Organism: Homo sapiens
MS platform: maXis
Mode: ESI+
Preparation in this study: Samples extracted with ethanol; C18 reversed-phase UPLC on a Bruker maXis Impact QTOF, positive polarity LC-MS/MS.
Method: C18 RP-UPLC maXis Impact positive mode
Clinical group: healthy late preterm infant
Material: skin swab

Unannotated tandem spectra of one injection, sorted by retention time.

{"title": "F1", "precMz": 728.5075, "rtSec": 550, "mz_values": [117.093,389.254,447.303,505.344,621.436,724.972,725.506,725.599,725.840,725.988,726.180,726.508,726.846,728.509], "intensity_values": [1,1,2,2,1,2,20,2,21,2,17,8,5,100]}

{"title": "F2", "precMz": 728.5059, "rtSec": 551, "mz_values": [117.092,389.258,447.307,505.344,563.389,621.431,679.464,724.982,725.503,725.841,726.177,726.509,726.842,728.507], "intensity_values": [1,1,2,1,1,1,1,2,13,19,12,6,3,100]}

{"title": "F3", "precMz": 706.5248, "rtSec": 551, "mz_values": [99.082,108.087,115.076,117.091,137.108,157.125,166.131,175.136,233.179,291.222,365.142,366.141,703.542,703.644], "intensity_values": [9,29,22,30,11,17,9,26,15,6,100,12,8,8]}

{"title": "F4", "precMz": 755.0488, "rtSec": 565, "mz_values": [115.081,175.134,186.132,215.153,389.259,390.266,447.300,505.346,563.391,621.419,679.482,737.511,738.500,751.431], "intensity_values": [34,42,45,39,100,30,48,45,44,43,41,57,30,29]}

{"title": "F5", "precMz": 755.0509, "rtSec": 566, "mz_values": [115.076,117.093,157.122,175.135,389.255,447.295,505.344,563.384,621.423,679.479,738.515,753.543], "intensity_values": [28,46,26,81,53,33,100,44,45,34,32,27]}

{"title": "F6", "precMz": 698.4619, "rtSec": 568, "mz_values": [384.339,401.371,665.606,675.449,675.959,676.460,698.460], "intensity_values": [6,5,4,8,7,6,100]}

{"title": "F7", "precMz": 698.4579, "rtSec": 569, "mz_values": [384.332,675.456,675.956,698.462], "intensity_values": [8,9,11,100]}

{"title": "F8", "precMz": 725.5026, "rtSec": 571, "mz_values": [99.081,108.086,115.078,117.090,233.176,337.106,725.505], "intensity_values": [9,9,10,26,8,11,100]}

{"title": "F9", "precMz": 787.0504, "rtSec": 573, "mz_values": [175.136,331.213,389.258,505.346,563.374,621.416,785.534,787.050], "intensity_values": [2,1,1,1,1,1,4,100]}

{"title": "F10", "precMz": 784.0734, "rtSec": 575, "mz_values": [115.076,117.092,175.136,186.128,389.259,447.297,505.339,563.385,621.417,679.468,725.494,725.845,726.172,737.537], "intensity_values": [56,51,75,57,100,100,98,59,92,55,45,68,66,46]}

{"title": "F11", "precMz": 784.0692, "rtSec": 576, "mz_values": [117.095,157.105,313.203,389.255,447.299,505.345,563.378,621.430,622.436,679.468,725.506,725.847,726.504,737.511], "intensity_values": [35,40,45,45,72,44,67,61,32,59,100,33,58,53]}

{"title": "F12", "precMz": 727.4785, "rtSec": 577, "mz_values": [108.087,117.091,137.104,157.128,166.133,175.137,195.152,447.292,505.339,563.401,621.417,725.504,725.843,727.480], "intensity_values": [5,10,5,8,7,6,5,5,5,5,5,41,50,100]}

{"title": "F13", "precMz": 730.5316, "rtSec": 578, "mz_values": [87.048,108.087,117.092,137.106,175.137,233.179,389.253,447.297,563.377,704.467,727.480,727.983,728.482,728.982], "intensity_values": [6,13,9,6,11,9,5,6,7,6,100,79,39,14]}

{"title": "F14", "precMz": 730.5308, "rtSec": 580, "mz_values": [87.043,108.086,117.092,137.110,175.136,233.179,389.252,447.299,505.338,563.388,727.478,727.980,728.481,728.982], "intensity_values": [11,26,27,16,14,14,12,8,8,9,100,86,45,17]}

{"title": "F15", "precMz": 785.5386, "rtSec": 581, "mz_values": [337.106,389.257,447.295,737.515,785.538], "intensity_values": [7,8,13,6,100]}

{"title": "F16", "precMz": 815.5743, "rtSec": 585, "mz_values": [117.089,186.127,233.167,337.107,371.252,447.280,505.341,563.384,634.583,737.498,796.561,815.570], "intensity_values": [2,2,2,2,2,2,2,2,2,2,1,100]}

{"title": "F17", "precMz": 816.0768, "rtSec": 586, "mz_values": [117.092,157.101,175.135,273.192,337.112,447.297,505.339,563.383,621.427,679.476,737.520,795.554,814.564,816.071], "intensity_values": [1,1,1,1,2,2,1,2,1,1,1,1,5,100]}

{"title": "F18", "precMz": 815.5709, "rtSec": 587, "mz_values": [99.081,117.090,175.134,215.147,337.111,389.254,447.300,505.338,563.380,564.383,621.431,679.464,737.517,815.571], "intensity_values": [1,1,1,1,1,1,1,2,1,1,2,1,1,100]}

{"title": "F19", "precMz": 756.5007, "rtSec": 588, "mz_values": [733.991,756.501], "intensity_values": [5,100]}

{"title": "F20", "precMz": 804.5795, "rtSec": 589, "mz_values": [117.092,157.107,175.136,233.178,313.204,331.213,389.256,447.297,505.339,563.384,621.427,679.467,737.509,745.187], "intensity_values": [71,34,50,44,31,33,65,100,78,60,71,62,37,42]}

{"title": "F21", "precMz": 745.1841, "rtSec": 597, "mz_values": [117.090,262.257,337.112,389.251,409.270,496.335,621.432,745.185], "intensity_values": [4,8,3,4,3,5,3,100]}

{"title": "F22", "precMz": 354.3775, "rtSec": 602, "mz_values": [115.966,354.378], "intensity_values": [6,100]}

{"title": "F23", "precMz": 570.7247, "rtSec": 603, "mz_values": [154.058,156.102,174.075,203.099,247.048,249.066,568.498,570.724], "intensity_values": [7,5,9,14,6,7,5,100]}

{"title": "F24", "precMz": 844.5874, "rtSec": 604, "mz_values": [175.131,337.107,389.266,447.307,844.589], "intensity_values": [3,4,2,2,100]}

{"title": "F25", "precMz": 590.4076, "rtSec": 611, "mz_values": [174.073,203.093,389.248,590.403], "intensity_values": [4,2,3,100]}

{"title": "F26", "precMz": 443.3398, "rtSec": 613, "mz_values": [443.339], "intensity_values": [100]}

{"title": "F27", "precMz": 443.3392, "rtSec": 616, "mz_values": [133.977,443.337], "intensity_values": [7,100]}

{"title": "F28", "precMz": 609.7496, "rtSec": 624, "mz_values": [155.084,174.074,186.122,203.096,251.061,262.139,331.212,389.251,447.289,505.335,609.750], "intensity_values": [1,3,1,2,1,1,1,2,1,1,100]}

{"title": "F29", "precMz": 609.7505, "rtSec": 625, "mz_values": [174.073,204.089,209.035,232.117,249.065,389.251,438.284,447.302,467.316,505.339,525.365,539.274,563.387,609.750], "intensity_values": [3,1,1,2,1,2,1,2,2,2,1,1,2,100]}

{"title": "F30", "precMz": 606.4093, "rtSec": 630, "mz_values": [117.092,174.075,203.095,204.093,233.115,249.050,261.136,389.248,409.273,438.294,447.291,563.380,603.416], "intensity_values": [68,77,96,74,67,50,100,46,71,53,65,52,62]}

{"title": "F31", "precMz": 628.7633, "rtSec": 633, "mz_values": [286.887,409.272,628.763], "intensity_values": [8,4,100]}

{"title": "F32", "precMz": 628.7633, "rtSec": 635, "mz_values": [233.113,286.885,380.245,409.271,429.283,447.292,563.383,626.042,628.764], "intensity_values": [3,6,3,3,2,3,4,2,100]}

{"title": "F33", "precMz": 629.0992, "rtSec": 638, "mz_values": [117.092,203.094,313.201,380.252,389.253,438.294,438.800,447.298,467.310,505.331,525.347,563.376,621.424,629.099], "intensity_values": [2,2,2,2,2,2,2,4,2,2,2,2,3,100]}

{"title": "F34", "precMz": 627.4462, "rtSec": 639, "mz_values": [155.081,174.074,175.133,203.097,232.118,233.116,389.251,447.294,505.339,563.372,621.426,624.038,624.389,625.045], "intensity_values": [8,7,7,7,10,7,11,12,9,8,7,100,8,16]}

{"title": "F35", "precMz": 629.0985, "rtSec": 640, "mz_values": [117.093,203.094,232.111,286.885,313.203,380.245,389.253,409.270,438.294,447.296,505.339,563.383,621.430,629.099], "intensity_values": [2,2,1,1,2,1,1,3,2,3,2,1,2,100]}

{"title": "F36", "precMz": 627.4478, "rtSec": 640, "mz_values": [186.125,203.095,232.116,389.254,409.271,438.291,447.300,467.818,479.998,542.011,563.383,621.429,624.038,625.039], "intensity_values": [9,13,17,14,12,15,21,10,8,8,9,9,100,11]}

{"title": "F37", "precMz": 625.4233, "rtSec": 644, "mz_values": [540.010,558.022,622.033,623.036], "intensity_values": [12,4,100,25]}

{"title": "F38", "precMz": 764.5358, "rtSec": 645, "mz_values": [174.075,186.125,438.287,447.299,467.311,505.335,525.355,764.530], "intensity_values": [6,7,7,7,8,6,9,100]}

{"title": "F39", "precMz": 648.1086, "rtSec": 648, "mz_values": [203.098,337.107,338.117,409.277,409.767,554.379,621.430,648.110], "intensity_values": [3,53,3,4,3,3,3,100]}

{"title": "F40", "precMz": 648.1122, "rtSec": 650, "mz_values": [157.105,261.140,313.196,337.108,338.113,389.254,409.273,438.292,447.303,467.314,496.340,563.379,621.420,648.110], "intensity_values": [2,2,2,18,2,3,3,2,3,3,2,2,4,100]}

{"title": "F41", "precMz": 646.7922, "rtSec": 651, "mz_values": [117.094,174.073,186.127,203.092,313.198,337.105,380.246,389.251,409.267,438.292,447.293,467.312,505.341,563.382], "intensity_values": [20,18,24,17,18,100,28,32,32,43,19,18,22,28]}

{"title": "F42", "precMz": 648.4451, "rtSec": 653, "mz_values": [117.089,337.108,380.252,389.254,409.269,438.287,447.299,467.312,467.816,496.329,505.337,563.381,621.425,648.445], "intensity_values": [2,7,2,2,2,3,2,2,2,2,2,2,2,100]}

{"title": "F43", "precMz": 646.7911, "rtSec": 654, "mz_values": [174.073,186.124,337.107,342.222,380.249,389.255,409.267,438.297,447.295,467.309,467.814,505.341,563.380,621.428], "intensity_values": [43,37,100,29,35,60,39,54,53,39,29,55,41,47]}

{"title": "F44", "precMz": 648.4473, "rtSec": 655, "mz_values": [117.092,337.108,389.251,409.271,438.289,438.795,447.295,467.310,496.839,505.334,506.339,563.379,621.420,648.446], "intensity_values": [1,10,2,2,2,1,3,2,1,2,1,2,2,100]}

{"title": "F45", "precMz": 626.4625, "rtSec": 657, "mz_values": [541.011,623.035,624.038], "intensity_values": [10,100,25]}

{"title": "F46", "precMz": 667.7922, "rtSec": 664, "mz_values": [175.133,186.124,232.113,261.131,313.197,331.208,389.251,447.298,467.305,506.340,554.380,621.445,632.438,667.793], "intensity_values": [3,2,2,2,2,3,2,4,3,2,2,3,2,100]}

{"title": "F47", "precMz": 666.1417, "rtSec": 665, "mz_values": [117.090,157.125,215.155,389.255,409.770,438.289,438.796,447.297,467.316,496.325,563.390,621.421,641.949,663.471], "intensity_values": [55,44,46,63,50,57,63,100,67,63,63,93,56,66]}

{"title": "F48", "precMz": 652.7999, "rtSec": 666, "mz_values": [99.080,108.087,115.074,117.092,157.121,175.133,233.176,337.107,338.111,389.255,447.290,622.416,649.456,649.781], "intensity_values": [7,16,7,14,7,11,8,100,19,11,5,6,12,6]}

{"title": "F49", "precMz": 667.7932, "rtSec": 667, "mz_values": [117.092,371.248,380.250,389.257,409.268,409.773,438.291,447.297,467.311,496.334,505.338,563.384,621.414,667.792], "intensity_values": [2,2,2,2,4,2,4,4,2,2,3,3,2,100]}

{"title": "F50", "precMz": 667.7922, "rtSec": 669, "mz_values": [117.090,380.250,389.252,409.270,438.290,447.297,467.310,467.814,496.332,505.338,525.355,563.381,621.421,667.793], "intensity_values": [2,3,4,2,3,4,4,2,2,3,2,2,3,100]}

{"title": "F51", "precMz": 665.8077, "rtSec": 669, "mz_values": [186.126,380.246,389.255,409.270,438.289,438.795,447.295,467.316,467.813,496.329,505.338,563.380,621.422,663.465], "intensity_values": [83,76,88,99,81,54,98,100,65,61,95,65,96,55]}

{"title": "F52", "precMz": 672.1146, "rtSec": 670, "mz_values": [174.075,249.065,268.873,286.885,288.881,505.338,621.419,668.120,668.460,668.793,669.133,669.399,669.463,669.940], "intensity_values": [12,7,12,16,6,8,8,17,100,54,30,6,12,10]}

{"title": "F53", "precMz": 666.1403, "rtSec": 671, "mz_values": [117.090,351.228,380.247,389.253,409.270,438.288,447.295,467.314,496.331,505.338,506.340,525.351,563.380,621.425], "intensity_values": [30,34,62,54,70,58,100,58,44,74,30,45,47,49]}

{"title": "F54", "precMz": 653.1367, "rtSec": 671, "mz_values": [108.087,115.078,117.092,166.128,175.135,195.150,233.176,331.209,337.108,338.110,447.296,505.340,563.380,621.416], "intensity_values": [21,8,15,6,9,7,6,7,100,22,8,9,11,6]}

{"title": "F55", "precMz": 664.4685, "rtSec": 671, "mz_values": [117.092,186.127,380.248,389.254,409.270,438.292,438.789,447.294,467.313,467.811,468.313,496.331,505.335,621.422], "intensity_values": [67,52,81,54,100,62,49,78,74,55,47,50,47,80]}

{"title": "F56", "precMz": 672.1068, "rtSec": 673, "mz_values": [249.062,286.886,337.104,365.149,423.194,447.293,505.338,667.799,668.123,668.461,668.683,668.797,669.131,669.451], "intensity_values": [9,12,6,9,7,7,6,8,14,100,7,85,32,13]}

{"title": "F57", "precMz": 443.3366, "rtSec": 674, "mz_values": [399.244,441.353,443.339], "intensity_values": [7,4,100]}

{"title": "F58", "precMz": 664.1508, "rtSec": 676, "mz_values": [117.091,380.248,389.256,409.270,409.771,438.290,438.789,447.292,467.312,467.810,496.333,505.342,563.380,621.424], "intensity_values": [54,59,75,95,38,100,58,80,85,40,50,52,55,81]}

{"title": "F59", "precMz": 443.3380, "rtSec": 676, "mz_values": [147.120,259.034,315.101,324.650,352.681,353.181,353.680,354.178,355.190,399.239,443.336], "intensity_values": [5,8,7,14,59,35,48,14,5,6,100]}

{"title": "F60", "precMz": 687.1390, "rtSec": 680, "mz_values": [175.136,337.109,389.256,409.272,438.286,438.801,447.300,448.294,496.334,505.334,525.354,563.368,679.475,687.138], "intensity_values": [4,4,5,4,7,3,4,5,3,6,4,5,6,100]}
